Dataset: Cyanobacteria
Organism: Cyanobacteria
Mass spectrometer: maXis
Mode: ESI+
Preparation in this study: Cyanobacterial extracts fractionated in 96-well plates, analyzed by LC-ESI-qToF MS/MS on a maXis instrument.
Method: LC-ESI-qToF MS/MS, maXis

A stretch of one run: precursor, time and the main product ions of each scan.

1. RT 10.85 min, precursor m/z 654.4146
  105.070|11
  344.330|24
  346.347|100
  347.354|20
  384.365|10
  485.348|9
  651.384|41
  652.285|10
  652.409|53
  654.420|53

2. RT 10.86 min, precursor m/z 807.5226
  333.204|18
  497.307|23
  551.286|11
  569.333|7
  583.336|8
  597.361|8
  721.454|7
  804.437|8
  805.589|8
  807.523|100

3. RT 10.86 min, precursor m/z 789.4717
  441.246|14
  521.313|7
  721.486|100
  722.488|45
  723.491|11
  743.469|4
  785.484|4
  786.331|4
  786.449|9
  787.452|6

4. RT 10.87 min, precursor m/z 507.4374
  239.146|3
  273.949|4
  379.406|3
  449.266|4
  472.287|3
  490.504|3
  504.522|3
  505.333|5
  505.426|6
  507.439|100

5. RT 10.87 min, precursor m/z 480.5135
  206.157|4
  239.112|4
  256.265|6
  284.298|7
  312.339|4
  441.294|8
  455.829|4
  464.452|7
  478.304|4
  480.516|100

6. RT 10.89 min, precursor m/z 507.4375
  184.900|9
  226.268|7
  271.163|8
  357.815|7
  504.431|13
  504.504|7
  505.331|14
  505.387|8
  505.423|10
  507.437|100

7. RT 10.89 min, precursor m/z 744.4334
  398.375|41
  438.371|49
  439.374|45
  440.390|59
  441.399|33
  442.404|38
  742.419|78
  742.500|35
  742.542|38
  744.429|100

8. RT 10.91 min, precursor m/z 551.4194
  125.127|6
  178.103|7
  186.085|8
  205.161|6
  280.210|7
  480.427|7
  509.398|7
  516.461|10
  549.442|12
  551.419|100

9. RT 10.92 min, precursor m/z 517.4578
  208.129|7
  239.090|6
  241.072|6
  257.142|5
  469.368|6
  514.309|6
  515.349|15
  515.381|12
  515.544|6
  517.457|100

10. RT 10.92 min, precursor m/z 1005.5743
  274.081|8
  400.317|8
  523.605|9
  659.354|20
  807.525|8
  937.584|100
  938.586|43
  939.595|18
  1001.328|8
  1003.599|9

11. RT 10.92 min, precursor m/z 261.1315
  102.049|7
  151.111|7
  219.170|5
  241.191|6
  259.075|4
  259.115|10
  259.281|6
  261.130|100

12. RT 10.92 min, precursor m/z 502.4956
  99.020|9
  125.058|10
  227.125|8
  237.220|9
  252.257|8
  320.858|12
  334.345|8
  500.516|23
  500.801|10
  502.496|100

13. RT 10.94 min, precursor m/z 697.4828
  348.363|14
  388.358|19
  396.365|23
  397.359|13
  398.379|38
  399.381|11
  694.475|14
  695.447|13
  695.508|12
  697.484|100

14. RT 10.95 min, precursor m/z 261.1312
  163.021|5
  180.868|5
  231.102|5
  259.091|6
  259.118|5
  259.185|5
  259.214|6
  259.286|5
  261.131|100

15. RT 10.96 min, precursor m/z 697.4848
  348.362|6
  358.348|6
  388.355|6
  396.363|5
  398.376|9
  694.429|18
  695.426|15
  695.467|10
  695.529|9
  697.486|100

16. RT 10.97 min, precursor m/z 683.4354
  344.331|55
  346.348|44
  372.364|100
  373.363|27
  374.375|38
  680.322|15
  680.427|67
  681.373|12
  681.436|48
  683.438|44

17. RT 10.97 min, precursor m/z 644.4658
  164.922|19
  344.329|23
  370.350|16
  372.362|100
  373.364|25
  374.372|17
  640.940|19
  641.456|14
  642.454|36
  644.464|81

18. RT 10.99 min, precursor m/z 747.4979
  372.362|15
  400.392|31
  440.386|57
  442.405|32
  467.258|18
  743.430|21
  744.423|33
  745.430|21
  745.579|21
  747.500|100

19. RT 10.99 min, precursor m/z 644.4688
  348.361|13
  372.361|100
  373.365|30
  375.374|18
  573.469|12
  640.945|27
  641.449|25
  642.357|12
  642.456|55
  644.477|84

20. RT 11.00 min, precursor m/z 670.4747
  164.922|36
  283.263|36
  372.365|55
  398.381|31
  399.380|52
  667.411|38
  668.420|62
  668.464|100
  668.529|30
  670.476|99

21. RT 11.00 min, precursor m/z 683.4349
  344.329|26
  346.346|33
  347.357|15
  372.364|100
  373.367|36
  374.380|40
  414.373|15
  680.434|65
  681.433|37
  683.436|46

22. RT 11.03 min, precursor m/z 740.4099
  398.376|100
  399.382|40
  440.386|45
  737.399|34
  737.478|23
  737.560|21
  738.396|32
  738.473|32
  738.543|45
  740.410|55

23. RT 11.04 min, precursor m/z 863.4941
  525.323|20
  593.277|21
  795.562|42
  803.470|25
  859.542|28
  860.385|28
  860.486|22
  860.546|24
  861.624|31
  863.497|100

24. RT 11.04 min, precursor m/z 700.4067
  361.366|15
  396.363|28
  398.380|100
  399.383|32
  696.373|14
  696.422|15
  697.482|63
  698.402|40
  698.483|45
  700.406|46

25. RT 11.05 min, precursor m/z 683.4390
  344.328|45
  346.344|20
  372.361|100
  373.367|35
  374.374|39
  414.375|16
  679.423|13
  680.431|66
  681.433|43
  683.435|55

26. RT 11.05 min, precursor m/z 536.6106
  142.939|26
  166.087|11
  237.131|11
  284.328|16
  471.386|19
  492.557|13
  511.228|14
  533.392|14
  534.438|11
  536.610|100

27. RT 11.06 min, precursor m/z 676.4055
  370.346|14
  371.346|14
  372.363|100
  373.364|28
  374.375|15
  400.398|8
  673.394|8
  674.386|17
  674.455|16
  676.406|30

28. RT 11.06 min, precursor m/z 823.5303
  519.297|17
  546.321|8
  819.589|8
  820.416|14
  820.426|8
  820.561|10
  821.398|12
  821.437|8
  821.493|9
  823.532|100

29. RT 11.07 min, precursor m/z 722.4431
  372.359|24
  374.379|28
  375.385|23
  414.372|100
  416.386|42
  422.380|28
  718.428|22
  719.403|42
  720.438|60
  722.447|78

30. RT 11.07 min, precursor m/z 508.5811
  121.097|7
  196.118|7
  235.213|8
  262.254|8
  298.314|7
  371.164|8
  466.170|7
  506.409|11
  506.451|9
  508.580|100
